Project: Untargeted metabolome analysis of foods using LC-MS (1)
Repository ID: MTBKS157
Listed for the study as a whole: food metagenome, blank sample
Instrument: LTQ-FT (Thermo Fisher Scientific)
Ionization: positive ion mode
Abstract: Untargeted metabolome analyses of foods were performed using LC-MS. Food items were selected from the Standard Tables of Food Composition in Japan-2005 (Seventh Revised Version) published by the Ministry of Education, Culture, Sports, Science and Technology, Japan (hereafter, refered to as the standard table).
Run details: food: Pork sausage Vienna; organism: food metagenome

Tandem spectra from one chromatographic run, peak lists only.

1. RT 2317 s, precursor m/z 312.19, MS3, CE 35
picco 116.052 int. 4 / picco 169.093 int. 13 / picco 196.982 int. 100

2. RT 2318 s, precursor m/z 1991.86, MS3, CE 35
picco 1864.218 int. 23 / picco 1887.765 int. 8 / picco 1894.441 int. 26 / picco 1896.231 int. 21 / picco 1910.390 int. 8 / picco 1924.998 int. 7 / picco 1928.817 int. 91 / picco 1949.648 int. 31 / picco 1956.680 int. 12 / picco 1959.784 int. 39 / picco 1961.263 int. 100 / picco 1963.506 int. 29 / picco 1978.028 int. 8 / picco 1989.723 int. 7

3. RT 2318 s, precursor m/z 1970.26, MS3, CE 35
picco 1671.461 int. 7 / picco 1801.563 int. 5 / picco 1826.137 int. 3 / picco 1851.540 int. 3 / picco 1869.970 int. 3 / picco 1883.423 int. 13 / picco 1899.552 int. 4 / picco 1908.893 int. 100 / picco 1914.664 int. 45 / picco 1915.719 int. 5 / picco 1928.691 int. 8 / picco 1959.161 int. 44 / picco 1961.767 int. 99 / picco 1967.065 int. 99

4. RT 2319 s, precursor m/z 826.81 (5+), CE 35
picco 757.127 int. 16 / picco 770.635 int. 35 / picco 797.726 int. 13 / picco 801.097 int. 41 / picco 807.153 int. 17 / picco 807.934 int. 21 / picco 853.347 int. 20 / picco 886.025 int. 32 / picco 918.352 int. 20 / picco 979.334 int. 17 / picco 1902.815 int. 14 / picco 1946.860 int. 75 / picco 1984.375 int. 100 / picco 1989.199 int. 39

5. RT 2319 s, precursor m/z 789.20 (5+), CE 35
picco 723.815 int. 39 / picco 760.121 int. 32 / picco 763.437 int. 96 / picco 770.084 int. 58 / picco 773.459 int. 62 / picco 778.573 int. 32 / picco 839.295 int. 49 / picco 871.501 int. 100 / picco 903.283 int. 62 / picco 919.548 int. 82 / picco 928.480 int. 31 / picco 1909.737 int. 35 / picco 1936.198 int. 93 / picco 1997.497 int. 78

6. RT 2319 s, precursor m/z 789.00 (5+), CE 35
picco 760.163 int. 45 / picco 763.328 int. 100 / picco 770.181 int. 47 / picco 839.081 int. 51 / picco 871.410 int. 69 / picco 903.417 int. 37 / picco 919.435 int. 30 / picco 928.361 int. 30 / picco 953.692 int. 38 / picco 1911.757 int. 42 / picco 1919.537 int. 38 / picco 1965.037 int. 28 / picco 1991.257 int. 40 / picco 1994.638 int. 28

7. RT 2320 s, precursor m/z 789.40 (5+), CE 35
picco 760.188 int. 36 / picco 763.354 int. 100 / picco 770.199 int. 38 / picco 773.641 int. 39 / picco 778.318 int. 26 / picco 839.131 int. 50 / picco 871.564 int. 53 / picco 903.536 int. 60 / picco 919.490 int. 59 / picco 953.720 int. 23 / picco 1937.621 int. 29 / picco 1990.368 int. 26 / picco 1993.881 int. 38 / picco 1999.576 int. 69

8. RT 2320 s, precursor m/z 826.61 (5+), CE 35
picco 688.436 int. 21 / picco 756.980 int. 26 / picco 769.257 int. 48 / picco 770.687 int. 54 / picco 800.934 int. 64 / picco 807.495 int. 90 / picco 816.120 int. 18 / picco 853.593 int. 31 / picco 886.077 int. 63 / picco 918.356 int. 100 / picco 950.474 int. 58 / picco 1931.591 int. 45 / picco 1981.012 int. 45 / picco 1997.927 int. 25

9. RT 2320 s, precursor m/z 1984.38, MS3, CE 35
picco 1847.590 int. 48 / picco 1879.700 int. 11 / picco 1881.233 int. 25 / picco 1895.168 int. 29 / picco 1906.830 int. 23 / picco 1907.679 int. 63 / picco 1915.663 int. 54 / picco 1917.665 int. 9 / picco 1934.211 int. 100 / picco 1940.042 int. 9 / picco 1943.924 int. 50 / picco 1946.865 int. 44 / picco 1950.168 int. 16 / picco 1978.422 int. 19

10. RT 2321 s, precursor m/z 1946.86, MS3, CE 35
picco 1831.533 int. 4 / picco 1857.776 int. 4 / picco 1860.481 int. 19 / picco 1868.655 int. 3 / picco 1885.827 int. 100 / picco 1892.668 int. 7 / picco 1898.686 int. 39 / picco 1930.319 int. 4 / picco 1942.599 int. 2 / picco 1943.273 int. 15

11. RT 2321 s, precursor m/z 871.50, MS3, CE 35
picco 332.261 int. 13 / picco 558.464 int. 15 / picco 685.592 int. 16 / picco 760.217 int. 100 / picco 767.409 int. 44 / picco 806.648 int. 55 / picco 862.495 int. 24

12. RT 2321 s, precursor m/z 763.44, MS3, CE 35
picco 379.843 int. 4 / picco 426.069 int. 14 / picco 442.085 int. 7 / picco 543.954 int. 35 / picco 573.103 int. 20 / picco 579.316 int. 12 / picco 591.224 int. 20 / picco 641.263 int. 20 / picco 658.982 int. 100 / picco 662.321 int. 23 / picco 704.883 int. 35 / picco 720.350 int. 7 / picco 723.518 int. 93 / picco 726.194 int. 8
